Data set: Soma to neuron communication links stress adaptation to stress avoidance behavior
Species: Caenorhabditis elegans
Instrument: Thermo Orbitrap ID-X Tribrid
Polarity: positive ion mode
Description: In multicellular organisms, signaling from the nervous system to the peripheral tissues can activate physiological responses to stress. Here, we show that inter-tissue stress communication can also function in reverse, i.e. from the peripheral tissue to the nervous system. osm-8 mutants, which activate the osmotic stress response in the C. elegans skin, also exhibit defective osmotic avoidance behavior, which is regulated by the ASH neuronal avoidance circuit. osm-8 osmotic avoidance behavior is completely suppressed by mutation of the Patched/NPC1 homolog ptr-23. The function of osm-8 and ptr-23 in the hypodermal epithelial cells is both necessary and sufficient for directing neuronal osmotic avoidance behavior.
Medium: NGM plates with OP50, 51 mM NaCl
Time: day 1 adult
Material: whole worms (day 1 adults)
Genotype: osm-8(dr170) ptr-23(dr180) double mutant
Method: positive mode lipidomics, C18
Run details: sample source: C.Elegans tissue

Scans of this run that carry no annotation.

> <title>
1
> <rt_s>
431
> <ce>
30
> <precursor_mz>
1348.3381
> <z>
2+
peak_mz | RA
202.1077 | 13
216.1227 | 65
284.1850 | 9
285.1806 | 20
298.2012 | 23
367.2598 | 14
485.2863 | 12
499.3029 | 15
568.3630 | 9
581.3823 | 12
782.4850 | 18
1241.2909 | 14
1241.7865 | 9
1348.3489 | 100
//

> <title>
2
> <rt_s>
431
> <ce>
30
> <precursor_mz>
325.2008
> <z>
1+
peak_mz | RA
61.6328 | 85
69.9948 | 91
82.8405 | 88
109.3660 | 100
120.8238 | 85
151.3550 | 91
219.6904 | 88
//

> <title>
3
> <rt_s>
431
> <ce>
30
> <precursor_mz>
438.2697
peak_mz | RA
72.1061 | 61
79.0681 | 61
89.0599 | 100
196.9377 | 62
198.9105 | 72
222.7449 | 60
239.1491 | 75
//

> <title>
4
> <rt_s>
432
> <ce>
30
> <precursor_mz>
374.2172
peak_mz | RA
73.7277 | 41
88.1119 | 100
116.5540 | 49
181.4891 | 42
195.3905 | 46
//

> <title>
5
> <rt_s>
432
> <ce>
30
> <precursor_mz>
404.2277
peak_mz | RA
64.9001 | 38
66.9929 | 39
75.9529 | 41
88.1121 | 100
97.0650 | 49
99.0443 | 52
139.8654 | 44
211.8935 | 41
223.1372 | 45
//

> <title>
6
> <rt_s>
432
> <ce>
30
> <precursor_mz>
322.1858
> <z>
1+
peak_mz | RA
57.0335 | 92
74.7078 | 100
//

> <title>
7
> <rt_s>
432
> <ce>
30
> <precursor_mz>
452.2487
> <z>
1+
peak_mz | RA
68.1019 | 75
78.6809 | 72
99.6738 | 73
133.0859 | 100
//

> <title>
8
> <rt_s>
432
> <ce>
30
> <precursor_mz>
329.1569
peak_mz | RA
62.7310 | 99
86.5577 | 82
88.1120 | 100
118.8316 | 86
120.3216 | 85
240.2602 | 81
//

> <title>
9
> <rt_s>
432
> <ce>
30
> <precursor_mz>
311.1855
peak_mz | RA
54.8275 | 100
123.0970 | 92
219.8949 | 89
243.7902 | 94
245.5803 | 85
//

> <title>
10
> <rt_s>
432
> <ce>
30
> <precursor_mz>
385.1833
peak_mz | RA
105.8740 | 71
109.0645 | 100
146.9384 | 79
//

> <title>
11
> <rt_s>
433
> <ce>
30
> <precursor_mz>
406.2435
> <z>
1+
peak_mz | RA
88.1117 | 100
109.0083 | 80
239.9117 | 92
286.8739 | 86
//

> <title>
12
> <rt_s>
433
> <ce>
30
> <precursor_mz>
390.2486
peak_mz | RA
96.6824 | 8
149.0232 | 100
203.6096 | 10
224.8444 | 11
242.3023 | 10
//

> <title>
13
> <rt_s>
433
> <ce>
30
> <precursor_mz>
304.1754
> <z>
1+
peak_mz | RA
50.5954 | 92
80.8603 | 86
88.3814 | 100
107.0487 | 86
112.2655 | 95
205.8355 | 89
221.3435 | 88
//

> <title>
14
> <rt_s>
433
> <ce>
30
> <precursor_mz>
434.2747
peak_mz | RA
88.1122 | 100
139.6841 | 60
420.2074 | 53
//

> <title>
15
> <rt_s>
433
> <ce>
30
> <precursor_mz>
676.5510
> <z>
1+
peak_mz | RA
156.8792 | 4
161.1327 | 4
184.0733 | 26
245.1537 | 6
337.2513 | 5
354.7509 | 4
355.2633 | 100
373.2773 | 5
391.2706 | 3
//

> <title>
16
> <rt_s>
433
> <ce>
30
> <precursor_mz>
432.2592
peak_mz | RA
88.1122 | 100
141.9852 | 35
230.8653 | 33
282.2139 | 34
//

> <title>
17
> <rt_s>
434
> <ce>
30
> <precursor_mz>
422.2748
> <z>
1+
peak_mz | RA
65.2365 | 98
83.3168 | 85
95.7688 | 100
//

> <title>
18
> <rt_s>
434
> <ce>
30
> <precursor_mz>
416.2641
peak_mz | RA
88.1119 | 100
161.8440 | 63
177.0504 | 65
177.0699 | 59
202.1427 | 60
323.1321 | 60
//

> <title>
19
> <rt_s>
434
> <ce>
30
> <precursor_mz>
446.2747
peak_mz | RA
52.5865 | 44
55.8206 | 41
66.6127 | 49
69.3181 | 51
70.6267 | 45
88.1119 | 100
226.1719 | 53
239.6541 | 52
//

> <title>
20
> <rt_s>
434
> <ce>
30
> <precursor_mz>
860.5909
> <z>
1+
peak_mz | RA
184.0730 | 100
355.4059 | 8
374.9116 | 7
677.5067 | 16
//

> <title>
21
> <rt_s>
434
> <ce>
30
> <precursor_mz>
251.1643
peak_mz | RA
54.5518 | 92
57.1754 | 75
72.1793 | 100
87.6250 | 76
116.5923 | 74
121.5209 | 84
//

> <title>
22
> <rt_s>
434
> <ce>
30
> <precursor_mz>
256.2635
peak_mz | RA
61.6593 | 20
103.4515 | 20
141.9425 | 18
228.9500 | 22
256.2640 | 100
//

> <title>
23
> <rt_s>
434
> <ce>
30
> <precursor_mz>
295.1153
peak_mz | RA
59.0078 | 79
123.0804 | 88
221.1177 | 75
265.0123 | 81
295.1120 | 100
//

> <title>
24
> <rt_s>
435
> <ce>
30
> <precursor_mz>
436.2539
peak_mz | RA
82.9254 | 34
149.0238 | 100
317.3195 | 42
341.0005 | 36
//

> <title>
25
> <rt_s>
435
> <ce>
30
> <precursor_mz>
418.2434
peak_mz | RA
70.9370 | 60
88.1117 | 100
88.9840 | 57
99.0437 | 59
262.0200 | 57
306.6754 | 67
319.2203 | 65
368.9860 | 62
//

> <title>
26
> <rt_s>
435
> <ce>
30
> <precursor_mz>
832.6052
peak_mz | RA
87.0998 | 2
124.9999 | 2
184.0732 | 100
185.0766 | 21
186.0777 | 18
187.0812 | 5
188.0833 | 1
649.4853 | 2
773.4664 | 1
//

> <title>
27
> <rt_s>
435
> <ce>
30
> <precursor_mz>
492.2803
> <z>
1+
peak_mz | RA
69.7322 | 63
70.6331 | 66
79.7713 | 64
99.0442 | 98
102.1277 | 100
182.3069 | 63
207.4457 | 69
//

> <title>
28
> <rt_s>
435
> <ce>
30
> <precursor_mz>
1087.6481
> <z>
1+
peak_mz | RA
166.1597 | 42
380.1524 | 15
1015.7003 | 31
1051.6727 | 100
//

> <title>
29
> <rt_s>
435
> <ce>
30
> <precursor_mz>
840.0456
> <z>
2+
peak_mz | RA
184.0731 | 100
185.0769 | 7
524.3161 | 4
526.3271 | 5
527.3295 | 3
656.5023 | 2
667.4697 | 14
668.4763 | 4
711.6779 | 2
791.4656 | 4
792.4661 | 4
828.5588 | 2
850.5386 | 6
851.5402 | 3
//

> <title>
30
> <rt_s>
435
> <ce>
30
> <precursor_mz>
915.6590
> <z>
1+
peak_mz | RA
184.0734 | 100
255.0815 | 32
351.0670 | 32
710.3003 | 36
//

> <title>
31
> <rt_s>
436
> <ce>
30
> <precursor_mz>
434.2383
peak_mz | RA
73.9107 | 48
88.1116 | 100
90.9784 | 51
105.8642 | 56
341.1769 | 51
343.1962 | 54
415.7998 | 59
//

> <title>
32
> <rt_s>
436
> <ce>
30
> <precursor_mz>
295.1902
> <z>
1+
peak_mz | RA
58.8081 | 100
67.6909 | 100
83.0670 | 97
95.6916 | 98
113.0593 | 95
177.5285 | 87
205.4665 | 90
224.6913 | 94
//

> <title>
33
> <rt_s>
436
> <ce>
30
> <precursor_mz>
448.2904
peak_mz | RA
56.0214 | 46
77.9089 | 53
88.1120 | 100
172.9962 | 54
289.0760 | 53
363.9609 | 49
//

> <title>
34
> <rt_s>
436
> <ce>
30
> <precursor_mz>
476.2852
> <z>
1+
peak_mz | RA
56.6401 | 100
60.7831 | 82
65.8762 | 81
80.9160 | 88
356.7020 | 85
431.8065 | 93
//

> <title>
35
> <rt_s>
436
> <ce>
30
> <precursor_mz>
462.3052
peak_mz | RA
84.8787 | 66
88.1123 | 100
102.1276 | 67
125.9506 | 78
//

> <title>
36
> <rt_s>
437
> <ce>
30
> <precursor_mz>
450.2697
peak_mz | RA
99.0439 | 83
139.1765 | 90
143.1097 | 100
405.4614 | 89
//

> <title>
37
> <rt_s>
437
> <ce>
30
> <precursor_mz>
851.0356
peak_mz | RA
91.0538 | 2
95.0854 | 3
119.0853 | 2
146.9816 | 73
184.0731 | 3
361.2735 | 4
487.2231 | 3
489.2339 | 3
645.4870 | 8
646.4913 | 3
667.4695 | 100
668.4725 | 44
791.4615 | 19
792.4641 | 9
//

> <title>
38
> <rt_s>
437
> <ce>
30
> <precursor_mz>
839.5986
peak_mz | RA
100.9668 | 2
124.9997 | 3
146.9821 | 12
184.0732 | 100
185.0776 | 6
272.8207 | 2
399.4910 | 2
524.3155 | 5
526.3310 | 5
645.4968 | 4
667.4725 | 14
668.4763 | 5
791.4572 | 4
796.4692 | 2
//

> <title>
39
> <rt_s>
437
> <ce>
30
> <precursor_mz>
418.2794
peak_mz | RA
69.2736 | 100
162.8299 | 97
//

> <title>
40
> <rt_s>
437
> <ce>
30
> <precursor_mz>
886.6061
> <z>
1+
peak_mz | RA
124.9997 | 1
184.0731 | 100
828.5541 | 4
829.5606 | 1
//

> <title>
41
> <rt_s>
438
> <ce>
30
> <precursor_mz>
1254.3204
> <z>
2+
peak_mz | RA
184.0731 | 100
185.0766 | 6
232.7246 | 5
425.9752 | 5
524.3202 | 9
525.3230 | 5
526.3316 | 13
667.4678 | 22
668.4714 | 15
791.4638 | 11
828.5566 | 11
829.5522 | 7
850.5342 | 15
1263.0507 | 5
//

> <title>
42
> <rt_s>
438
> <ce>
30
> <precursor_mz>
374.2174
peak_mz | RA
53.2673 | 100
89.9100 | 95
//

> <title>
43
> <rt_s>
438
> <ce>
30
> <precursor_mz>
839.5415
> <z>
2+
peak_mz | RA
184.0732 | 100
185.0770 | 8
513.7623 | 3
524.3126 | 6
525.3146 | 4
526.3290 | 6
667.4695 | 11
668.4703 | 9
669.4786 | 3
791.4586 | 3
846.7520 | 3
850.5364 | 5
851.5327 | 5
1310.7059 | 3
//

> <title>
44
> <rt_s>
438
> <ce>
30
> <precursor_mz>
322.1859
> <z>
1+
peak_mz | RA
57.7864 | 87
79.2499 | 84
84.5611 | 73
86.1074 | 83
114.2913 | 95
164.0359 | 74
196.6687 | 100
224.9806 | 75
//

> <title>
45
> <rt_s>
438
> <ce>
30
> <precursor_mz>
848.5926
peak_mz | RA
156.1301 | 6
184.0733 | 100
307.9591 | 6
452.4944 | 6
523.9117 | 6
524.3128 | 10
525.3226 | 6
526.3306 | 14
527.3318 | 10
532.2565 | 6
703.3837 | 7
//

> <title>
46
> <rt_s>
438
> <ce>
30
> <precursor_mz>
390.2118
peak_mz | RA
71.0854 | 19
126.1169 | 10
126.8402 | 13
149.0231 | 100
167.0344 | 11
169.0873 | 11
240.2637 | 10
//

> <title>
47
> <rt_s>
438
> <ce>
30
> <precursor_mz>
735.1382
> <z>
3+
peak_mz | RA
166.1600 | 15
184.0733 | 28
228.1249 | 16
367.2607 | 24
722.8118 | 96
723.1443 | 100
723.4821 | 74
723.8132 | 28
768.7236 | 16
850.5193 | 16
1001.1576 | 21
1001.6370 | 28
1032.8800 | 15
1631.1331 | 15
//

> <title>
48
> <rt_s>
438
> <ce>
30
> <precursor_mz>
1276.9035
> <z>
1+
peak_mz | RA
158.2978 | 67
184.0726 | 100
246.0598 | 58
259.6380 | 48
438.5067 | 50
//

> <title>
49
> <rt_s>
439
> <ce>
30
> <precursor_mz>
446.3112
peak_mz | RA
88.1122 | 100
123.0796 | 74
242.0258 | 71
313.0685 | 67
412.4683 | 64
//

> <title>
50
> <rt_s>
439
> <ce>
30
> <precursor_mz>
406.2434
peak_mz | RA
67.6473 | 74
68.1602 | 85
77.7661 | 84
86.1045 | 97
88.1118 | 85
101.5750 | 79
104.3346 | 100
367.7829 | 85
//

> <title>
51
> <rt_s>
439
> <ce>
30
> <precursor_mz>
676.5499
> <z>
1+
peak_mz | RA
107.0472 | 28
184.0733 | 80
228.8123 | 27
355.2626 | 100
//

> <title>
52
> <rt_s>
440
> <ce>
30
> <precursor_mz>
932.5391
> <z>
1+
peak_mz | RA
124.9274 | 9
146.9818 | 33
184.0740 | 22
236.7738 | 10
434.8939 | 8
667.4683 | 100
668.4385 | 9
776.3636 | 11
791.4689 | 25
850.5383 | 30
//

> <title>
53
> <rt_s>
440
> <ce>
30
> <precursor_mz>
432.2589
peak_mz | RA
57.0485 | 46
88.1119 | 100
105.9848 | 52
267.9846 | 45
//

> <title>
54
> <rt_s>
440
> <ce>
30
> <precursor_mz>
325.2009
peak_mz | RA
76.6205 | 79
80.3302 | 75
84.7863 | 75
179.7408 | 74
198.3771 | 82
209.0538 | 100
//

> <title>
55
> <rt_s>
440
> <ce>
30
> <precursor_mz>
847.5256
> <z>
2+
peak_mz | RA
184.0736 | 100
249.9399 | 16
341.0106 | 17
524.3154 | 59
526.3276 | 64
1245.2640 | 19
1464.7684 | 22
1550.4845 | 22
//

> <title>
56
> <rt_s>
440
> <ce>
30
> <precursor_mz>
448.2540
peak_mz | RA
88.1119 | 100
144.7632 | 50
//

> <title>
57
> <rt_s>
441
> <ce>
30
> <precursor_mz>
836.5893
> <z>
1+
peak_mz | RA
184.0427 | 3
184.0731 | 100
185.0784 | 2
446.1905 | 2
550.5944 | 2
654.0741 | 2
778.5461 | 3
836.5844 | 3
//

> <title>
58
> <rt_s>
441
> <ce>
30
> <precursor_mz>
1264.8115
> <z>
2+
peak_mz | RA
322.0124 | 8
433.1595 | 9
667.4680 | 100
668.4717 | 40
669.4783 | 11
791.4598 | 44
792.4724 | 19
850.5306 | 76
851.5342 | 29
891.2316 | 10
990.0108 | 10
1023.5836 | 9
1760.9236 | 10
//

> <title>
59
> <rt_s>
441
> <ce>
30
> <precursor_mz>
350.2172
peak_mz | RA
132.1428 | 100
173.9316 | 93
194.4181 | 92
//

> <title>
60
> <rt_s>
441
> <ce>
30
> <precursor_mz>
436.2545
peak_mz | RA
83.4984 | 22
96.8484 | 23
99.0437 | 24
149.0230 | 100
222.5742 | 22
//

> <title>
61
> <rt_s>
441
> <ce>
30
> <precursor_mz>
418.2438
peak_mz | RA
51.8943 | 64
88.1118 | 100
120.1125 | 67
243.2700 | 72
307.2373 | 74
310.0659 | 68
321.9022 | 61
//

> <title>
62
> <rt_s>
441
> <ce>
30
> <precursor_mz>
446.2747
peak_mz | RA
57.4561 | 40
68.1597 | 51
77.9868 | 40
88.1121 | 100
180.2766 | 42
216.4416 | 40
222.5820 | 43
//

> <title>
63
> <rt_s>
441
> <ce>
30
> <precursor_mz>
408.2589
peak_mz | RA
50.0662 | 92
59.0067 | 92
138.1223 | 86
344.4115 | 100
//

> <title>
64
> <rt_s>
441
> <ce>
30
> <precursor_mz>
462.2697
peak_mz | RA
84.9877 | 51
88.1118 | 100
102.1276 | 67
157.8061 | 49
//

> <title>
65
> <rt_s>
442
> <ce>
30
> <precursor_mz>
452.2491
peak_mz | RA
87.0794 | 88
89.0597 | 100
91.0664 | 90
248.9321 | 87
//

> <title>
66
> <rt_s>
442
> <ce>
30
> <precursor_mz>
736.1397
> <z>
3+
peak_mz | RA
184.0734 | 69
185.4814 | 36
257.9084 | 39
285.9499 | 39
360.1475 | 35
367.6542 | 41
661.3245 | 43
723.4833 | 86
723.8192 | 100
724.1595 | 69
//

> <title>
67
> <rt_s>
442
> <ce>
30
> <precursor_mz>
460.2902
peak_mz | RA
88.1122 | 65
119.0854 | 42
133.1765 | 38
159.0651 | 100
383.3107 | 57
//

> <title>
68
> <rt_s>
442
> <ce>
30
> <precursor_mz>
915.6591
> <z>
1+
peak_mz | RA
119.0856 | 100
133.0652 | 36
173.0083 | 29
184.0739 | 53
202.1975 | 30
292.1791 | 35
377.0547 | 29
//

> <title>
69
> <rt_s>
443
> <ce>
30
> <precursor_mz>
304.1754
peak_mz | RA
55.4039 | 86
108.5186 | 100
//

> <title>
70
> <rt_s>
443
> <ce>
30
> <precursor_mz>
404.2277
peak_mz | RA
88.1118 | 100
150.0770 | 43
190.1809 | 58
343.8471 | 49
361.1501 | 46
//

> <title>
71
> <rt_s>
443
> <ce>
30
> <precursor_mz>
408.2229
peak_mz | RA
79.5577 | 88
82.5567 | 85
142.1378 | 81
201.8387 | 84
236.6251 | 89
272.3826 | 100
//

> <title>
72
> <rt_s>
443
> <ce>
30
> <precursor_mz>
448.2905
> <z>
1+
peak_mz | RA
69.3041 | 33
74.2328 | 27
88.1121 | 100
94.6600 | 31
144.5666 | 30
163.9910 | 38
201.3813 | 27
222.3468 | 30
292.2304 | 35
//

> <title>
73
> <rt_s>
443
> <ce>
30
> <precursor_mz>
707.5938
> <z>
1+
peak_mz | RA
85.9797 | 16
111.8881 | 19
140.1431 | 27
368.3495 | 87
423.3177 | 34
707.6033 | 100
//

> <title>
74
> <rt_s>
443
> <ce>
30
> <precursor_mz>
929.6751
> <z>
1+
peak_mz | RA
97.0002 | 37
125.1469 | 41
184.0741 | 100
730.4040 | 42
//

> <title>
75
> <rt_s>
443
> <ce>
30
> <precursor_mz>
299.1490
peak_mz | RA
55.9796 | 100
58.2474 | 77
77.6049 | 72
216.9198 | 88
//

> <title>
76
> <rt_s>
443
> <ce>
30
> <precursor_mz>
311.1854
peak_mz | RA
51.1944 | 100
69.3379 | 87
80.7895 | 75
125.1321 | 85
134.4475 | 84
198.3358 | 89
206.9440 | 91
//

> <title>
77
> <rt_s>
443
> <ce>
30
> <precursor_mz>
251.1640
peak_mz | RA
51.7578 | 79
57.9848 | 72
92.2581 | 100
172.7927 | 70
242.4972 | 84
//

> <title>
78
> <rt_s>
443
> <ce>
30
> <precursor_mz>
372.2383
peak_mz | RA
85.9173 | 8
88.1121 | 19
133.0757 | 100
134.0790 | 43
//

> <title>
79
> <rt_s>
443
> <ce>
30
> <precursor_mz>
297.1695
peak_mz | RA
51.5876 | 90
74.6717 | 96
83.4182 | 80
108.6337 | 85
136.2283 | 100
279.2338 | 99
//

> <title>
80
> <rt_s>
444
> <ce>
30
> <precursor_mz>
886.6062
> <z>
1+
peak_mz | RA
107.1170 | 2
118.5711 | 2
140.2164 | 3
184.0733 | 100
195.7427 | 2
828.5615 | 3
//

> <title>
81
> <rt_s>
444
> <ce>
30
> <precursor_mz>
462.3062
peak_mz | RA
88.1117 | 100
102.1274 | 77
122.1236 | 41
134.8735 | 40
428.7726 | 45
//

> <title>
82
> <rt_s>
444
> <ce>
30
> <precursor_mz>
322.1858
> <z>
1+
peak_mz | RA
84.9772 | 81
193.9896 | 86
210.0056 | 80
221.2110 | 100
//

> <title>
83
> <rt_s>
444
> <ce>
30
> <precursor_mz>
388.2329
peak_mz | RA
66.4513 | 23
84.0701 | 26
88.1120 | 100
99.0433 | 33
222.3348 | 24
//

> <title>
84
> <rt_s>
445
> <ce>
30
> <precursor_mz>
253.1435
peak_mz | RA
65.2484 | 91
66.2499 | 93
68.8512 | 98
73.0208 | 96
84.7836 | 100
155.1067 | 97
243.6486 | 97
//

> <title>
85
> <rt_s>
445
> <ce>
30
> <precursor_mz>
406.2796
peak_mz | RA
68.3749 | 100
92.1110 | 90
156.9411 | 94
190.8250 | 99
//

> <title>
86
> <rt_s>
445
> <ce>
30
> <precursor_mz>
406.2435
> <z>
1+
peak_mz | RA
54.2107 | 92
69.6155 | 83
78.9340 | 95
84.7394 | 85
99.0447 | 100
189.6499 | 84
200.9902 | 96
//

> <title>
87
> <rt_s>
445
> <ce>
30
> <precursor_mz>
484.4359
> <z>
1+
peak_mz | RA
59.0046 | 52
59.0601 | 48
89.9785 | 53
284.1808 | 50
340.3197 | 99
389.8224 | 61
409.4893 | 46
484.4398 | 100
//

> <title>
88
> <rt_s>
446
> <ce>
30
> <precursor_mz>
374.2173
peak_mz | RA
88.1120 | 100
97.9087 | 40
123.0804 | 44
124.8585 | 55
287.2326 | 38
367.1738 | 44
//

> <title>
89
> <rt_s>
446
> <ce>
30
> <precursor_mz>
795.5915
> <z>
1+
peak_mz | RA
184.0733 | 100
188.8193 | 19
204.0508 | 21
464.2826 | 58
//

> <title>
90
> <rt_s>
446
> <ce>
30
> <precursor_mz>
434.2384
peak_mz | RA
88.1120 | 100
142.1340 | 46
237.7392 | 39
292.8047 | 47
336.2377 | 39
//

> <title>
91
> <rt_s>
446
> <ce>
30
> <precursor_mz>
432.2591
peak_mz | RA
88.1120 | 100
102.1277 | 37
134.7950 | 30
138.4597 | 30
236.3081 | 30
//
